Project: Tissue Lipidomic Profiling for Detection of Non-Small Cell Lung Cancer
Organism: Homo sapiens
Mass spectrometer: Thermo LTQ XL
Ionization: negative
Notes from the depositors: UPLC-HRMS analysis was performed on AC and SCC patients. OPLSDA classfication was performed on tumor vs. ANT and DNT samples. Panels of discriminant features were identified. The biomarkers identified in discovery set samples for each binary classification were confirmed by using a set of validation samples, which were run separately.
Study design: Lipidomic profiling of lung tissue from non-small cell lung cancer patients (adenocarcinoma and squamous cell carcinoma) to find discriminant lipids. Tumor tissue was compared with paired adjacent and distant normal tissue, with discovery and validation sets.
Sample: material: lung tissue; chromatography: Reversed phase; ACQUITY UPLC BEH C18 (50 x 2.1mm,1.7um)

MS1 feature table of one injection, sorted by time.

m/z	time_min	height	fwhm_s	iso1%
227.0200	2.74	5.7e4	36	-
224.8025	2.74	3.1e4	11	-
154.0131	2.74	2.8e4	9	-
636.3734	2.76	7.7e4	12	-
359.1522	2.76	5.7e4	12	-
142.0396	2.76	5.3e4	34	-
427.2150	2.76	5.0e4	13	-
137.0341	2.76	4.9e4	15	-
853.4902	2.76	4.9e4	22	-
544.3757	2.76	4.5e4	9	-
169.0503	2.76	3.8e4	15	-
112.9976	2.76	3.4e4	17	-
495.3663	2.76	3.4e4	14	-
894.5393	2.76	3.2e4	13	-
935.5450	2.78	5.8e4	17	-
577.3748	2.78	4.9e4	14	-
480.2248	2.78	4.8e4	7	-
481.2204	2.78	4.3e4	9	-
489.2519	2.80	3.7e5	12	37
431.2464	2.80	1.4e5	11	-
1078.9065	2.80	6.7e4	12	-
718.4669	2.80	6.4e4	11	65
557.2382	2.80	4.7e4	7	-
230.0310	2.80	3.0e4	16	-
501.3939	2.80	2.9e4	9	-
179.0448	2.80	2.8e4	8	-
1124.9114	2.82	1.6e5	13	32
559.2158	2.82	1.0e5	14	37
792.5380	2.82	6.3e4	21	62
184.0140	2.82	3.1e4	6	-
121.0391	2.84	6.5e4	38	-
115.0384	2.84	5.0e4	31	-
875.5182	2.84	4.4e4	8	-
146.9597	2.84	3.3e4	11	-
873.5115	2.86	9.4e4	28	-
888.5961	2.86	7.2e4	36	50
846.5815	2.86	5.7e4	25	-
130.0395	2.86	5.6e4	47	-
191.1065	2.86	4.9e4	30	-
432.2491	2.86	3.6e4	6	-
835.4799	2.88	8.1e4	7	-
923.5040	2.88	7.5e4	20	49
851.4755	2.88	5.5e4	23	-
109.0391	2.88	4.7e4	29	-
157.0498	2.88	4.2e4	17	-
109.0027	2.88	3.9e4	20	-
142.0495	2.88	3.7e4	14	-
741.4898	2.88	3.5e4	11	-
144.0552	2.88	3.3e4	11	-
130.0494	2.88	2.9e4	7	-
418.3443	2.90	2.0e5	20	37
158.0808	2.90	5.1e4	31	-
126.0181	2.90	4.3e4	17	-
707.4719	2.90	4.3e4	18	-
155.0348	2.90	3.2e4	6	-
167.0084	2.90	3.0e4	8	-
962.6461	2.90	2.7e4	7	-
133.9980	2.92	5.6e5	15	-
871.5889	2.92	5.7e4	11	-
248.9596	2.94	1.7e5	17	-
193.0857	2.94	3.6e4	9	-
180.0036	2.94	3.1e4	11	-
479.2229	2.98	1.1e5	5	-
773.4592	2.98	9.8e4	6	-
887.6483	2.98	7.5e4	10	-
139.0054	3.02	5.8e5	6	-
837.5259	3.02	3.3e5	16	-
802.4900	3.02	3.0e5	16	-
725.4239	3.02	2.9e5	14	53
495.3150	3.02	2.4e5	13	-
738.4708	3.02	1.7e5	13	-
839.4860	3.02	1.6e5	9	-
433.3444	3.02	1.6e5	13	-
576.3714	3.02	1.5e5	13	-
870.5121	3.02	1.4e5	17	-
155.0083	3.02	1.3e5	41	-
462.3702	3.02	1.2e5	10	-
809.4854	3.02	1.1e5	5	-
682.4437	3.02	1.1e5	10	-
159.0649	3.02	1.0e5	24	-
670.4080	3.02	9.0e4	12	-
215.0197	3.02	6.2e4	36	-
777.4904	3.04	5.7e5	13	-
784.4774	3.04	4.9e5	13	-
460.3452	3.04	4.8e5	9	31
728.4857	3.04	4.6e5	12	56
827.5050	3.04	3.8e5	15	-
765.4695	3.04	3.2e5	13	-
808.5123	3.04	2.7e5	12	-
852.5017	3.04	1.9e5	9	-
327.2898	3.04	1.8e5	9	-
309.1731	3.04	1.6e5	14	-
460.1446	3.04	1.6e5	13	-
840.4979	3.04	1.5e5	13	-
463.3421	3.04	1.4e5	13	-
321.2193	3.04	1.3e5	17	-
339.1992	3.04	1.3e5	14	-
902.5358	3.04	1.3e5	13	-
736.4548	3.04	1.1e5	14	-
472.3454	3.04	1.0e5	15	-
